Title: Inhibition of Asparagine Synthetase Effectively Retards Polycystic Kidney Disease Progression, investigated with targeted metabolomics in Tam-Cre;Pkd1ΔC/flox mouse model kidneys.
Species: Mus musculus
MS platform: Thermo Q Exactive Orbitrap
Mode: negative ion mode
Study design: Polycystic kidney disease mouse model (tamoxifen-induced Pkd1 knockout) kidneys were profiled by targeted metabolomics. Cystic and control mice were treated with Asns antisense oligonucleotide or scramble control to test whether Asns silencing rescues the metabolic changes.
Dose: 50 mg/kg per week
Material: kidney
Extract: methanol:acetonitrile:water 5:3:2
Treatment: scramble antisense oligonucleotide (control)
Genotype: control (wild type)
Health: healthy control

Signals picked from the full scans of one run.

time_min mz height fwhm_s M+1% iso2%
2.25 388.155 1.8e5 2 - -
2.25 592.866 1.4e5 7 - -
2.25 486.704 9.4e4 2 84 -
2.25 201.077 6.4e4 4 - -
2.26 389.296 2.5e5 4 - -
2.26 855.319 2.4e5 1 - -
2.26 645.532 1.9e5 1 - -
2.26 160.936 1.7e5 7 - -
2.26 97.328 1.3e5 2 - -
2.26 749.936 9.6e4 5 - -
2.26 82.908 8.6e4 2 - -
2.26 81.242 8.6e4 4 - -
2.26 513.237 6.8e4 2 - -
2.26 240.059 7.4e5 5 10 -
2.26 834.529 6.3e5 8 - -
2.26 241.056 5.3e5 5 - -
2.26 747.518 4.8e5 4 50 -
2.26 201.958 4.2e5 2 - -
2.26 88.167 3.8e5 1 - -
2.26 773.534 2.7e5 6 - -
2.26 624.203 2.5e5 1 - -
2.26 298.047 2.0e5 4 - -
2.26 150.009 1.7e5 4 - -
2.26 88.279 1.5e5 1 - -
2.26 160.038 1.1e5 6 - -
2.26 298.157 1.1e5 2 - -
2.26 469.293 1.1e5 5 - -
2.26 695.466 9.2e4 2 - -
2.26 215.056 8.9e4 2 - -
2.26 821.567 8.8e4 4 - -
2.26 93.020 8.1e4 1 - -
2.26 93.725 8.0e4 2 - -
2.26 598.370 7.5e4 2 - -
2.26 168.989 7.1e4 3 - -
2.27 243.197 2.5e5 2 - -
2.27 592.364 2.4e5 4 - -
2.27 225.062 2.2e5 3 - -
2.27 419.151 2.1e5 3 - -
2.27 91.021 1.7e5 5 - -
2.27 216.857 1.0e5 3 - -
